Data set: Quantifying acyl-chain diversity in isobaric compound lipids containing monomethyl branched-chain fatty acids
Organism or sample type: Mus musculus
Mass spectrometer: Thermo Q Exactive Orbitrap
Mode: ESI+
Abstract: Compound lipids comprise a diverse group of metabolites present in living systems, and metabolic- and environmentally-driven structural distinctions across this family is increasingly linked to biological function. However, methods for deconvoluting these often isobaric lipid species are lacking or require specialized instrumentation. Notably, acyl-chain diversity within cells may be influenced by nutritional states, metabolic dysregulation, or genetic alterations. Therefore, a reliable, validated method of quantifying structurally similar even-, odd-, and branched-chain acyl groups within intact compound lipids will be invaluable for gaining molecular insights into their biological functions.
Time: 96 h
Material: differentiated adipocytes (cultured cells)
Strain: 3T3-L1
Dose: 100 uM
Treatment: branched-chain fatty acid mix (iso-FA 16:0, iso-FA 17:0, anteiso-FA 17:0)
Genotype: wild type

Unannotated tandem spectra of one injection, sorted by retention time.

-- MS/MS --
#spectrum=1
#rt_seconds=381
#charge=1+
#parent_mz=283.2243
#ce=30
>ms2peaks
89.0596,13
119.9431,9
154.9871,8
157.8347,9
209.7736,8
247.1186,10
283.2229,100

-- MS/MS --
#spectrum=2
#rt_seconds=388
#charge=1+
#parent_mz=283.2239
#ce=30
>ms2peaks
61.0042,3
92.0082,5
92.0132,4
283.2237,100

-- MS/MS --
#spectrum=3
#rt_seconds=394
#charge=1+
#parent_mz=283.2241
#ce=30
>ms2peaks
74.9633,3
92.0107,5
100.0746,4
121.1000,4
283.2233,100

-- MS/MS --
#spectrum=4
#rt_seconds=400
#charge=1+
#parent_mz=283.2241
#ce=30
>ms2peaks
51.9812,4
53.8947,4
57.0035,5
86.9976,5
89.0594,6
92.0101,5
283.2235,100

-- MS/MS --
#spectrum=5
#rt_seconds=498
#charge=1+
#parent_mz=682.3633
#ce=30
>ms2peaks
53.0245,26
120.8700,32
480.7773,41
581.2375,100

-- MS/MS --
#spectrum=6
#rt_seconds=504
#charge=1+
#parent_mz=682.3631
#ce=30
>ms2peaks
94.8896,15
121.0016,14
128.8278,15
337.0244,35
393.0863,28
525.1774,61
581.2433,100
637.2996,40
666.6898,17

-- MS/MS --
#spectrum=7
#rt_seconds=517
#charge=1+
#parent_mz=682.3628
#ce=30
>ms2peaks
92.0101,27
116.0579,25
238.2395,23
337.0242,23
355.8413,23
393.0869,29
430.0182,26
525.1780,77
581.2358,100
637.3001,67

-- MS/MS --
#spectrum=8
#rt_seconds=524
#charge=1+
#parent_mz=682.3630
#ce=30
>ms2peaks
135.9977,23
238.2398,24
393.0826,28
427.7404,34
525.1785,45
581.2416,100
637.3047,54

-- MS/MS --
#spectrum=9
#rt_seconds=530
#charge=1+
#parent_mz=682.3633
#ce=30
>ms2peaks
62.4078,69
74.5204,69
78.4714,61
106.3199,62
108.9181,65
141.3074,61
218.1425,73
250.3839,72
420.6319,80
581.2419,100

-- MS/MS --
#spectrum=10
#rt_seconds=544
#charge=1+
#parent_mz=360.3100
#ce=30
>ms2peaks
57.1166,59
81.3162,60
84.4522,67
85.5860,58
92.0057,69
92.0113,100
109.4385,66
162.3135,70
235.8722,69

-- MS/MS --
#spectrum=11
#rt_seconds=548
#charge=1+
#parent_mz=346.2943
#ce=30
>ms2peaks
50.8221,65
71.5081,68
79.1434,81
85.7889,63
92.0080,100
98.3771,75
102.4352,71
117.9141,65

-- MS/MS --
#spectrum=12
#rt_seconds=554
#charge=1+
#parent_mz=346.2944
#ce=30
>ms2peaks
53.6592,67
54.7431,76
61.7139,72
68.3710,93
143.2598,88
168.8816,84
192.8260,90
322.5596,100

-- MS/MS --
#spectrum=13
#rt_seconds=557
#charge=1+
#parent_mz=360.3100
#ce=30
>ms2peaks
69.9522,82
73.9166,80
109.8642,100
166.8529,99
245.0470,97
250.8925,93
259.1896,93

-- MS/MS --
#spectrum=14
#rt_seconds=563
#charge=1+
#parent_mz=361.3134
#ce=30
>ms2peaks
135.9180,85
136.9683,100
180.9162,86
344.3081,86

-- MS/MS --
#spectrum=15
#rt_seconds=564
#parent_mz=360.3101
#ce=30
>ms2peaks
82.5428,78
88.9480,79
91.0546,89
169.6321,85
355.4464,100

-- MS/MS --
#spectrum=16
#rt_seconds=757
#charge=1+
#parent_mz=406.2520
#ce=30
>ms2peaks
57.9961,2
92.0112,5
357.6886,3
391.2239,6
406.2513,100

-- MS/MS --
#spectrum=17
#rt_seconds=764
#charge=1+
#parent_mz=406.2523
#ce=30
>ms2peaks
53.9734,2
69.9016,3
92.0071,4
92.0128,4
119.0855,3
126.8494,2
128.9520,3
391.2229,7
406.2514,100

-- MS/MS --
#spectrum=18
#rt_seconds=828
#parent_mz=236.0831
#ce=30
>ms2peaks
69.8885,4
92.0079,6
212.9536,6
236.0833,100

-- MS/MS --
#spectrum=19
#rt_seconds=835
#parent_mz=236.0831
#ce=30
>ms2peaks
74.0084,5
78.9101,6
104.9374,5
224.1024,7
236.0835,100

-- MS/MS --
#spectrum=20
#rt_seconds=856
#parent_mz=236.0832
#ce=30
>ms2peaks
77.9955,7
92.0087,10
225.7454,6
236.0826,100

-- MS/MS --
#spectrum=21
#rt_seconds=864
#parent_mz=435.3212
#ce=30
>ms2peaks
88.9878,75
109.0494,71
145.8709,75
191.0959,83
347.0546,100
432.8391,79

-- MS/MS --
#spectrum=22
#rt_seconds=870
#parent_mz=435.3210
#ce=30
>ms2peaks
51.0327,61
64.8876,67
92.0099,100
94.1063,75
97.9226,86
105.0587,66
343.6763,93

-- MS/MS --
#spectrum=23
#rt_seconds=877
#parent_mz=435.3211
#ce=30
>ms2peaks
68.8829,72
102.6617,71
124.6090,84
138.7494,78
144.2075,100
168.4208,99
218.5158,87
225.3086,80
243.6197,80
327.7365,84

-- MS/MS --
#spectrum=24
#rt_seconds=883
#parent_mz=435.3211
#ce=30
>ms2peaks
92.0109,100
127.0994,59
144.0426,62
205.9660,64
431.1143,69

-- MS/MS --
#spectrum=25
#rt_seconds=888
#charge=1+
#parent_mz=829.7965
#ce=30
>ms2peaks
71.3605,20
79.3176,22
88.6256,20
92.0107,100
140.2998,23
297.3708,26
378.0712,24

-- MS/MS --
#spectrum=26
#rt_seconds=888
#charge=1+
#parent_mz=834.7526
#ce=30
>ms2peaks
92.0117,86
143.9828,79
750.5198,100
767.5217,97

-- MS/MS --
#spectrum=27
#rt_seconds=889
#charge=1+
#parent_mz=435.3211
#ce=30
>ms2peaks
59.8523,61
67.8210,78
69.1540,66
76.1484,100
90.5895,82
92.7834,78
114.6070,85
125.9830,82
127.1708,80
187.2926,87

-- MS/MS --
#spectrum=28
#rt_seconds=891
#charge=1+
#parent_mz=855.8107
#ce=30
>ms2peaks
84.9438,68
92.0124,73
422.8123,78
474.7058,77
540.1542,77
547.9387,100
601.3367,95
620.1583,78
639.2339,90
695.6538,100

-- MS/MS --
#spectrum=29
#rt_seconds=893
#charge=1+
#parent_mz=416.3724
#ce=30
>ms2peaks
52.5263,47
59.8331,49
68.6056,54
70.7632,60
87.9692,54
92.0117,100
96.7828,61
226.6815,62
321.1609,75

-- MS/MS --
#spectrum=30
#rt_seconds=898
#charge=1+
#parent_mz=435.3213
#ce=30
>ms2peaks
55.2755,72
61.1890,73
70.2805,74
92.0108,97
113.0156,84
310.5098,100
342.6390,98
